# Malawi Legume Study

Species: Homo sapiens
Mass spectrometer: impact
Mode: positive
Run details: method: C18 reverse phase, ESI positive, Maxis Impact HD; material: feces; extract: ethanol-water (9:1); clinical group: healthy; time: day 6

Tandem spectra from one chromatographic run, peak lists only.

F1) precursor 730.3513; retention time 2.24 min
153.1031:93 155.0798:302 159.0773:90 171.0856:90 214.1238:96 272.0383:113 273.1198:206 279.1212:113 303.6753:96 310.1634:90 311.1749:149 325.1491:110 367.0244:110 372.1924:133 374.2229:139 401.0276:116 451.9535:100 459.0706:93 459.1779:90 496.1432:96 561.5539:103 567.4501:113 594.8031:206 598.2914:166 626.2708:126 645.3254:93 698.9590:96 730.3492:999

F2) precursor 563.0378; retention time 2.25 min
181.1080:52 224.9567:64 240.0902:56 247.1111:76 255.0903:58 271.0131:54 277.1320:54 290.0131:52 293.0127:999 294.0163:178 295.0094:54 303.2349:68 315.9934:54 345.0014:72 345.9710:58 361.1222:60 368.2264:74 401.2078:54 402.9601:68 406.3825:66 422.3918:62 422.9826:60 472.7197:64 503.6853:52 529.5988:64 544.0009:60 548.5507:68 561.2895:68

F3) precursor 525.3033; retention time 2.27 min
127.0868:150 155.0499:75 155.0848:276 156.0097:97 179.0053:84 182.0192:77 187.1062:82 201.0672:62 209.0981:77 215.1374:343 251.0747:75 251.0953:62 252.0349:62 254.1455:106 255.1734:80 272.1581:97 294.8652:62 352.9242:64 383.1495:84 400.1327:71 420.3684:93 445.7199:69 457.6652:73 468.2243:62 469.2937:69 474.5157:80 523.7766:130 525.3022:999

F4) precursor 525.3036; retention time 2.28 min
96.0393:64 117.0548:68 118.0887:56 127.0851:286 128.0943:56 147.0532:74 155.0803:186 214.1275:76 215.1409:244 244.1255:60 254.1520:68 255.1447:60 272.1586:148 308.1569:60 311.1731:90 325.3822:78 335.9975:60 365.0890:74 413.0753:64 448.2233:60 460.7574:58 474.5232:66 499.0896:62 507.2891:80 515.1733:82 523.2339:94 523.7691:74 525.3051:999

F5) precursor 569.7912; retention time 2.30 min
155.0850:104 159.1125:234 187.1084:143 193.0996:67 218.9935:63 242.1353:65 260.9222:84 268.1300:78 312.1660:82 341.2041:78 347.6805:63 350.9011:65 363.3959:69 396.0582:91 430.6869:82 450.9505:65 454.1890:67 471.6999:61 476.7378:999 477.2444:281 477.7397:134 488.5473:69 534.2610:61 554.1898:61 564.1875:108 566.2670:67 567.7760:104 569.7876:69

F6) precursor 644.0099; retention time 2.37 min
153.0609:37 157.0954:37 231.1354:47 240.9578:47 275.0801:56 301.1042:42 323.1049:54 343.0109:40 363.0171:39 378.1533:47 380.1134:45 381.9856:39 386.1931:42 389.8595:48 431.0899:39 479.0723:39 486.2728:44 497.1720:39 499.2147:45 529.6129:39 600.1327:70 602.0317:82 616.5642:42 629.7407:39 641.0059:194 641.1438:59 641.5115:56 644.0095:999

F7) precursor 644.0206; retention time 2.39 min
135.0594:198 157.0972:170 184.0695:248 213.0966:241 246.1097:184 380.9876:220 394.9807:305 397.1395:184 413.2103:184 432.3849:191 475.4841:227 484.2446:184 499.5317:184 519.8939:234 521.5009:284 521.5740:241 544.0352:184 575.7663:198 582.0178:255 591.8252:234 602.0212:461 603.2054:241 622.0189:284 626.7731:220 632.9849:262 640.9409:284 641.0089:999 641.4940:305

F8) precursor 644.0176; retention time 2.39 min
170.0287:37 181.0960:31 201.0085:41 247.0333:32 252.1025:39 281.1491:32 297.9998:45 316.9764:31 371.4457:43 377.3424:35 391.7392:41 402.9545:39 424.8036:38 435.2069:46 460.4906:34 460.6547:39 514.6938:33 522.6605:37 543.1431:33 576.5488:33 585.2408:38 590.4726:39 601.3358:43 601.7612:34 602.0201:105 631.0802:32 641.0049:111 644.0100:999

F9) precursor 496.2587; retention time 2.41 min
86.0974:367 120.0551:455 129.1039:733 155.0836:468 155.1222:544 171.0734:341 187.1077:733 213.0963:860 244.1309:645 283.1833:493 311.2051:405 332.2235:569 350.1749:417 368.1887:430 376.9993:367 383.6930:379 407.8280:430 418.2096:468 430.9903:405 435.1886:468 452.2752:759 461.1662:430 466.2894:392 467.2730:506 487.4893:417 493.2259:809 493.2805:999 493.6996:443

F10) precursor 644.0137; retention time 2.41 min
126.9947:52 137.9607:55 143.1171:52 156.0259:45 172.0839:41 185.9505:49 218.0791:41 244.9368:41 250.9400:45 356.9933:42 387.0139:50 415.1893:58 428.1017:52 448.2173:55 455.1958:67 475.3028:42 478.0896:42 489.9476:45 561.1683:42 565.2656:62 574.2676:44 602.0216:107 617.9646:57 632.1213:52 635.3061:58 641.0102:130 641.2415:45 644.0097:999

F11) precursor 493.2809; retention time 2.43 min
100.0747:26 112.1109:53 120.0527:41 155.0770:31 155.1153:35 171.0784:35 177.1036:31 189.0940:27 210.1257:31 212.1733:38 213.1720:28 229.2104:26 244.1321:50 265.0868:71 289.9690:31 291.0618:27 296.1277:30 306.1180:28 334.1418:28 348.1308:37 351.0862:45 431.7231:28 444.6555:27 464.2537:76 465.2523:28 475.5006:29 486.1824:32 493.2768:999

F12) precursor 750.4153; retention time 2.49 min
127.0866:181 155.0804:160 169.1306:91 171.0742:95 181.1342:149 208.1090:112 212.1102:84 226.1434:79 283.1518:156 303.0213:77 311.1685:100 323.1669:77 329.0325:79 362.0966:79 381.2014:77 385.6501:77 393.8248:84 394.1242:86 410.1946:100 442.5166:102 451.2712:86 479.2578:160 536.2606:107 601.7136:79 607.4123:86 622.0268:100 720.6590:88 750.4107:999

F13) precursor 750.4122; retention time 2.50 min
120.0770:119 129.0981:102 155.0801:181 169.1320:155 215.1367:175 238.1183:115 254.1547:142 259.0115:99 280.2541:109 287.0586:105 379.1719:102 437.2167:132 451.2645:112 455.1160:115 468.2769:112 479.2664:142 525.3067:168 526.3057:105 537.2865:145 538.2075:129 550.5771:122 611.8010:162 621.6787:102 635.2773:105 640.6110:112 738.9857:119 746.4995:132 750.4064:999

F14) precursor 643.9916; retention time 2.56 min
103.0404:233 188.0593:283 200.1134:258 235.0930:217 244.9700:250 245.9057:358 248.9285:242 308.1077:383 320.1405:300 322.0122:225 341.0970:208 348.0663:250 366.1557:233 414.7084:350 428.2190:674 435.9881:308 436.1629:242 440.8333:258 473.0255:250 498.0625:208 515.2905:217 582.4116:217 602.0181:558 603.0464:283 622.3464:242 641.0034:999 641.4352:300 642.2959:341

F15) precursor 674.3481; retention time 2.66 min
86.0579:86 171.0797:122 183.1616:59 189.0872:999 190.0859:137 280.1651:63 309.1547:57 323.1272:59 328.9384:70 336.1854:59 351.0468:83 360.0961:65 365.1151:68 383.3562:65 439.2299:65 494.0857:68 533.7667:57 539.3173:101 567.8519:65 577.5420:63 580.3104:95 596.3196:59 596.3462:83 601.9420:65 604.2295:68 643.3001:74 671.2633:66 674.3546:99

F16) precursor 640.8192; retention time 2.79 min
145.0882:366 172.0981:329 183.1492:378 196.1469:366 203.0955:329 255.1284:341 256.0194:366 285.1531:402 317.1859:329 325.1516:487 352.1288:378 361.0435:439 373.9614:329 395.9928:378 412.1907:341 418.2487:487 436.0219:329 438.2614:341 470.2299:390 493.2405:463 506.2618:366 518.0081:378 537.3100:341 554.0236:353 559.2468:463 617.9225:353 618.2822:999 621.2787:549

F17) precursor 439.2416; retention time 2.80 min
86.0962:326 104.0540:113 119.0124:127 119.0519:110 147.0443:999 151.0964:138 201.0939:106 204.1025:871 242.0664:127 256.9287:131 274.1847:191 275.1751:347 276.1781:188 279.1367:227 292.2009:989 293.2007:138 294.2288:131 318.9861:149 336.1453:124 354.1470:117 363.2499:131 386.8928:120 395.1378:131 403.2120:120 405.4668:138 421.4897:131 437.7080:145 439.2405:630

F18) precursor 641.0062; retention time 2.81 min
172.0293:500 212.1097:549 229.9241:516 246.9487:516 260.2057:500 265.1567:833 280.1732:500 299.2356:549 307.1706:599 313.1845:682 332.1416:566 361.0450:483 371.1628:549 397.0329:516 423.0667:500 432.2011:649 443.5385:633 455.9824:716 458.1312:466 477.9873:616 492.0177:466 496.7599:466 527.4150:500 585.8265:516 598.6255:466 602.0140:816 603.0269:982 641.0121:999

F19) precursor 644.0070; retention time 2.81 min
143.1084:72 210.0883:63 236.9308:69 259.0222:53 287.1384:53 313.1724:57 334.1357:57 438.0557:55 465.2508:63 482.4838:67 488.2198:53 491.3118:59 517.4953:59 520.2172:78 522.0054:88 547.9309:74 573.3123:69 585.5903:72 601.8040:72 602.0309:108 602.2822:102 602.8177:78 603.2682:57 623.0954:65 623.2478:72 629.9337:78 642.0251:55 644.0102:999

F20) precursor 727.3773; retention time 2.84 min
143.0831:108 171.0775:245 215.1384:88 226.1193:121 240.1372:103 286.0157:85 300.1227:209 365.1922:108 368.1904:85 421.5068:88 431.2270:93 498.2892:93 504.2127:98 511.2687:85 544.2565:93 546.9499:88 566.8939:85 589.2995:106 590.2938:90 617.2834:90 637.2683:88 642.3273:349 642.8201:444 644.3353:134 667.3493:250 668.3656:111 705.8312:101 727.3756:999

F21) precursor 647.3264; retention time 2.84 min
120.0834:63 155.0788:103 200.1083:61 200.8306:63 226.1171:55 243.0570:57 250.0348:69 269.0827:57 286.1696:65 310.0101:53 357.8192:50 431.1602:55 436.3938:65 498.0442:50 498.6832:57 505.5299:50 524.2677:52 527.0836:69 570.6284:52 586.2286:69 593.2142:69 599.2369:52 607.4421:50 643.9204:63 644.0128:999 644.2712:57 644.9879:118 645.0219:126

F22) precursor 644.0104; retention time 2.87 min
185.9465:32 197.1123:42 337.0983:42 347.7867:38 357.2135:32 372.1795:37 376.3765:38 384.2354:32 388.0565:43 413.9208:38 414.6799:37 442.1308:32 467.5195:34 510.1289:40 528.0157:35 551.2216:40 557.6417:34 558.2715:32 559.6724:34 562.0007:32 562.5113:39 578.4221:33 582.8332:39 640.8301:33 640.9992:92 641.4989:59 641.7842:38 644.0113:999

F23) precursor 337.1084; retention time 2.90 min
86.0953:19 107.0736:22 130.9946:28 156.0680:23 160.0273:32 164.0685:32 170.9928:24 175.0716:23 176.1212:23 179.0103:31 182.0816:101 187.0904:31 200.1245:28 204.0626:36 204.8906:24 260.9406:21 261.1603:31 267.9545:27 275.0541:28 278.0683:22 278.9048:20 304.1083:31 310.8100:28 312.0342:30 317.0949:29 327.0374:33 331.2068:20 337.1060:999

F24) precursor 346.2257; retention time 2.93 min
85.0159:67 85.0293:125 87.0967:61 144.1046:139 164.0213:61 165.1023:64 180.0958:85 185.1127:72 186.1631:77 203.1312:91 221.1214:131 226.1261:69 233.0332:75 233.1068:64 241.1414:80 261.1664:85 265.0380:83 271.0749:72 271.2039:75 286.1173:72 287.1427:102 288.1540:77 291.1277:99 299.2297:91 329.1040:72 335.1053:77 340.0400:75 346.2222:999

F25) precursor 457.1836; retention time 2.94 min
85.0619:63 164.0718:57 172.0311:63 172.0957:57 193.1349:53 195.0424:80 197.0344:53 228.0755:65 229.0686:75 232.9885:59 239.0602:53 281.1127:57 287.7289:71 314.0947:92 315.0930:103 332.0986:999 333.1022:124 353.1863:76 361.0937:63 375.1793:63 376.6847:55 399.0633:65 403.1360:57 403.8467:69 422.3511:73 438.1639:71 449.7432:80 457.1804:82

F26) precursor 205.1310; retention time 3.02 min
121.1482:27 123.1206:31 133.0470:29 144.9866:23 146.0598:25 149.0115:20 150.0629:19 162.0096:19 163.0101:31 167.0126:15 178.1192:152 181.0226:19 181.9529:18 183.0948:38 197.0090:15 197.1472:21 203.1474:23 205.1294:999

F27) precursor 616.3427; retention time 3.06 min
212.9153:285 227.9236:176 228.9733:188 229.9252:163 243.9404:396 244.9246:158 245.9394:999 246.9200:522 247.9332:848 267.9377:393 269.9380:262 274.9346:235 285.9505:287 287.9476:287 288.9305:188 289.9415:289 309.9543:296 329.9594:188 331.9543:258 333.9484:242 351.9598:273 393.9662:522 413.9808:608 415.9739:176 475.9919:463 477.9924:337 540.0082:606 558.0149:285

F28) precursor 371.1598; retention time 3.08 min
143.9603:73 149.0116:50 161.1301:50 203.9983:52 219.9631:52 233.1334:52 247.9314:89 254.0893:59 297.9901:52 313.9532:53 317.1081:60 317.9994:62 330.7353:75 337.9959:73 338.9916:146 339.9988:66 345.0583:82 348.0056:130 348.7651:69 349.0056:139 349.9955:62 353.3790:53 358.0090:94 358.9979:55 360.0120:123 369.0272:53 369.3477:82 371.1580:999

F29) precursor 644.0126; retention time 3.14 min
127.0872:46 165.0847:47 167.0844:44 188.1470:47 197.0686:53 201.9529:51 229.0654:47 256.9719:44 300.1942:69 310.9954:44 327.1719:55 343.1672:58 376.9504:53 397.6869:47 483.2069:58 484.1843:51 485.4369:49 506.8109:44 549.0679:44 557.5027:60 562.2239:46 602.0247:109 616.0035:55 640.7194:51 640.9382:47 641.0196:137 641.8130:57 644.0102:999

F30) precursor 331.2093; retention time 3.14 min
81.0708:46 89.0613:44 120.0832:59 143.1139:44 146.0574:38 149.0589:86 150.0672:73 155.0783:63 172.1339:53 173.9998:36 186.0935:38 214.0972:46 215.9002:40 221.9649:57 256.7976:61 263.0654:44 287.1000:63 295.2026:46 296.0152:88 296.2108:48 303.9882:57 305.1188:40 308.9214:50 313.0885:42 319.0620:46 329.1166:82 329.1930:67 331.2088:999
